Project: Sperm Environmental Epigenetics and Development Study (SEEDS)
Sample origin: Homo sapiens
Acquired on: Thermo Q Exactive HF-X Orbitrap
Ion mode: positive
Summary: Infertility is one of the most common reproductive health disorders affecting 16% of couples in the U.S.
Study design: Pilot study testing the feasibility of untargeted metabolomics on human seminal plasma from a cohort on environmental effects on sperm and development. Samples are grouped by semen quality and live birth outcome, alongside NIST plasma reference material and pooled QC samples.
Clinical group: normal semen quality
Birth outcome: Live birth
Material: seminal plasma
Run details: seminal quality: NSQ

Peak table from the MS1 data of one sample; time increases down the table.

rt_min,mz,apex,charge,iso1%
7.86,613.312,1.7e7,-,-
7.86,420.274,9.2e6,-,-
7.86,620.501,2.3e6,-,-
7.86,620.301,2.3e6,-,-
7.86,85.069,2.2e6,-,-
7.86,85.097,2.1e6,-,-
7.86,779.116,2.0e6,-,-
7.86,623.695,2.0e6,-,-
7.86,775.124,1.8e6,-,-
7.86,623.495,1.7e6,-,-
7.86,778.865,1.6e6,2,87
7.86,623.294,1.5e6,-,-
7.86,775.374,1.5e6,-,-
7.86,620.701,1.4e6,-,-
7.86,85.041,1.3e6,-,-
7.86,651.317,1.2e6,-,-
7.86,85.124,1.2e6,-,-
7.86,770.883,1.2e6,-,-
7.89,728.336,2.3e7,-,-
7.89,657.333,2.0e7,2,42
7.89,657.583,1.6e7,-,-
7.89,411.235,8.7e6,-,-
7.89,717.873,3.2e6,-,-
7.89,497.620,2.9e6,-,-
7.89,599.549,1.2e6,-,-
7.91,116.071,1.1e7,-,-
7.91,402.236,4.3e6,2,55
7.91,699.892,1.8e6,2,93
7.91,1028.862,1.2e6,-,-
7.94,788.566,2.4e7,-,-
7.94,700.143,1.4e6,-,-
7.94,245.128,1.1e6,-,-
7.97,845.435,7.2e6,1,56
7.97,638.083,5.2e6,-,-
7.97,637.832,4.0e6,-,-
7.97,317.136,3.5e6,-,-
7.97,277.143,2.0e6,-,-
7.97,599.046,1.8e6,-,-
7.97,286.201,1.6e6,-,-
7.97,599.297,1.5e6,-,-
7.99,139.073,1.9e7,-,-
7.99,163.977,1.9e7,-,-
7.99,498.291,2.3e6,-,-
7.99,259.133,8.9e5,-,-
8.02,166.985,1.3e7,-,-
8.02,332.243,3.2e6,-,-
8.02,109.101,1.3e6,-,-
8.05,618.119,1.9e7,-,-
8.05,134.997,7.6e6,-,-
8.05,777.142,2.7e6,2,67
8.05,625.108,2.5e6,-,-
8.05,784.875,2.4e6,2,72
8.05,85.736,2.3e6,-,-
8.05,628.302,2.2e6,-,-
8.05,785.126,1.9e6,2,76
8.05,628.502,1.9e6,-,-
8.05,625.509,1.8e6,-,-
8.05,781.133,1.7e6,2,63
8.05,1028.527,1.6e6,-,-
8.05,776.891,1.6e6,2,152
8.05,780.883,1.5e6,-,-
8.05,85.709,1.3e6,-,-
8.05,621.915,1.2e6,-,-
8.05,770.901,8.9e5,-,-
8.07,716.866,4.9e6,2,123
8.07,403.244,4.4e6,2,48
8.07,363.178,3.9e6,-,-
8.07,657.579,3.9e6,-,-
8.07,682.841,3.7e6,-,-
8.07,682.590,2.9e6,2,89
8.07,665.747,2.5e6,-,-
8.07,657.829,2.3e6,-,-
8.07,832.182,1.4e6,-,-
8.07,831.932,1.3e6,-,-
8.07,622.114,9.0e5,-,-
8.10,173.029,2.1e7,-,-
8.10,118.123,1.7e7,-,-
8.10,196.003,1.5e7,-,-
8.13,407.204,6.6e6,1,19
8.13,207.099,6.6e6,-,-
8.13,167.107,2.1e6,-,-
8.13,644.067,1.9e6,-,-
8.13,349.201,1.6e6,-,-
8.13,644.316,1.3e6,-,-
8.13,648.309,1.2e6,-,-
8.13,185.117,1.2e6,-,-
8.13,331.190,1.1e6,-,-
8.13,853.432,8.8e5,-,-
8.15,845.439,1.2e7,3,92
8.15,637.834,8.4e6,2,66
8.15,638.083,8.0e6,-,-
8.15,779.389,7.0e6,-,-
8.15,638.584,2.4e6,-,-
8.15,850.442,2.3e6,-,-
8.15,163.075,2.0e6,-,-
8.15,640.075,1.8e6,-,-
8.15,648.059,1.7e6,-,-
8.15,850.776,1.6e6,-,-
8.15,851.108,9.9e5,-,-
8.21,716.867,5.3e6,2,113
